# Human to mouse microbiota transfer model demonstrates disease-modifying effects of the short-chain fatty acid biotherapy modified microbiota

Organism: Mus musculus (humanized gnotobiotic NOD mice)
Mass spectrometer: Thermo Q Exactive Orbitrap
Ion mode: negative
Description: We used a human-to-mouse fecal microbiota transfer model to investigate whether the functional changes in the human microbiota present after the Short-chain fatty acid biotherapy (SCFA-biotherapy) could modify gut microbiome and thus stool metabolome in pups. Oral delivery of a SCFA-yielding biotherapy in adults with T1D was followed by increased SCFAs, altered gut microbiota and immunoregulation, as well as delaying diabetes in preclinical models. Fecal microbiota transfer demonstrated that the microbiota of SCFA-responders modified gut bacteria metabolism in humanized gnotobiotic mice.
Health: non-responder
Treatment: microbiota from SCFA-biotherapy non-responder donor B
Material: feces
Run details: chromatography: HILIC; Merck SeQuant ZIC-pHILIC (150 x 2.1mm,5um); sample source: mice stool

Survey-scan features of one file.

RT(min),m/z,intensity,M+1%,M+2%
9.08,184.0437,4.5e5,-,-
9.08,330.6157,3.1e5,-,-
9.09,177.0403,1.6e6,-,-
9.09,130.0508,1.1e6,-,-
9.09,567.1345,9.8e5,-,-
9.09,314.1234,9.8e5,-,-
9.09,191.0923,4.2e5,-,-
9.09,329.1354,3.6e5,-,-
9.09,380.1345,3.5e5,-,-
9.11,266.1031,1.9e6,-,-
9.11,325.1401,5.0e5,-,-
9.11,135.0449,4.5e5,-,-
9.11,323.0772,3.5e5,-,-
9.11,112.0402,3.4e5,-,-
9.12,187.1086,2.2e6,-,-
9.12,155.0349,1.3e6,-,-
9.12,144.0665,1.1e6,-,-
9.12,156.0301,9.2e5,-,-
9.12,357.0819,5.4e5,-,-
9.12,228.1351,4.8e5,-,-
9.12,218.0754,4.2e5,-,-
9.12,258.0615,4.0e5,-,-
9.12,301.0535,3.2e5,-,-
9.14,333.0282,4.3e5,-,-
9.14,391.1209,3.2e5,-,-
9.14,568.1375,3.2e5,-,-
9.15,211.0280,1.5e6,-,-
9.15,330.1165,1.3e6,-,-
9.15,178.0178,1.1e6,-,-
9.15,222.0778,6.1e5,-,-
9.15,294.1460,4.7e5,-,-
9.17,256.1301,1.5e6,-,-
9.17,205.0352,6.4e5,-,-
9.17,263.0341,5.7e5,-,-
9.17,228.0511,3.8e5,-,-
9.17,122.0246,3.2e5,-,-
9.18,148.0767,2.4e6,-,-
9.18,303.0724,1.7e6,-,-
9.18,178.0871,7.6e5,-,-
9.18,291.0540,6.7e5,-,-
9.18,201.0876,6.5e5,-,-
9.18,232.0283,4.8e5,-,-
9.18,267.1350,4.3e5,-,-
9.18,283.5655,4.0e5,-,-
9.20,191.0018,2.6e6,-,-
9.20,120.0454,9.3e5,-,-
9.20,371.2180,9.3e5,-,-
9.20,221.0126,6.9e5,-,-
9.20,297.0362,6.4e5,-,-
9.20,204.0333,5.0e5,-,-
9.20,317.0865,3.6e5,-,-
9.20,117.0192,3.4e5,-,-
9.20,265.1192,3.4e5,-,-
9.21,234.0627,2.6e6,-,-
9.21,347.1245,9.0e5,-,-
9.21,268.0593,5.2e5,-,-
9.23,307.0496,1.5e6,-,-
9.23,537.1235,4.6e5,-,-
9.23,149.0811,3.8e5,-,-
9.24,191.0559,3.2e6,9,-
9.24,174.0559,4.9e5,-,-
9.24,375.1287,4.4e5,-,-
9.24,297.1095,3.9e5,-,-
9.26,206.0462,2.3e6,-,-
9.26,251.0231,8.1e5,-,-
9.26,248.0566,6.1e5,-,-
9.26,377.1556,3.0e5,-,-
9.28,167.0018,4.8e5,-,-
9.28,185.1055,4.3e5,-,-
9.28,312.0722,3.6e5,-,-
9.29,239.1033,8.6e5,-,-
9.29,404.1966,6.5e5,-,-
9.29,339.0717,4.0e5,-,-
9.29,283.0814,4.0e5,-,-
9.29,413.1584,3.9e5,-,-
9.29,320.1291,3.7e5,-,-
9.29,141.0192,3.7e5,-,-
9.31,184.0614,2.1e6,-,-
9.31,182.0458,1.7e6,-,-
9.31,210.0406,1.2e6,-,-
9.31,222.9738,4.4e5,-,-
9.31,284.1260,3.8e5,-,-
9.31,353.1349,3.2e5,-,-
9.31,111.0450,3.1e5,-,-
9.31,205.0174,3.1e5,-,-
9.32,134.0471,2.0e6,-,-
9.32,238.0831,1.6e6,-,-
9.32,236.1038,1.5e6,-,-
9.32,268.0943,5.2e5,-,-
9.34,223.0632,1.2e6,-,-
9.34,369.0495,6.6e5,-,-
9.34,335.0604,4.4e5,-,-
9.34,296.1133,3.6e5,-,-
9.34,407.1562,3.5e5,-,-
9.34,323.0439,3.5e5,-,-
9.35,195.0773,8.6e5,-,-
9.35,390.0497,7.5e5,-,-
9.35,191.0824,6.7e5,-,-
9.35,229.0827,6.7e5,-,-
9.35,282.0615,4.1e5,-,-
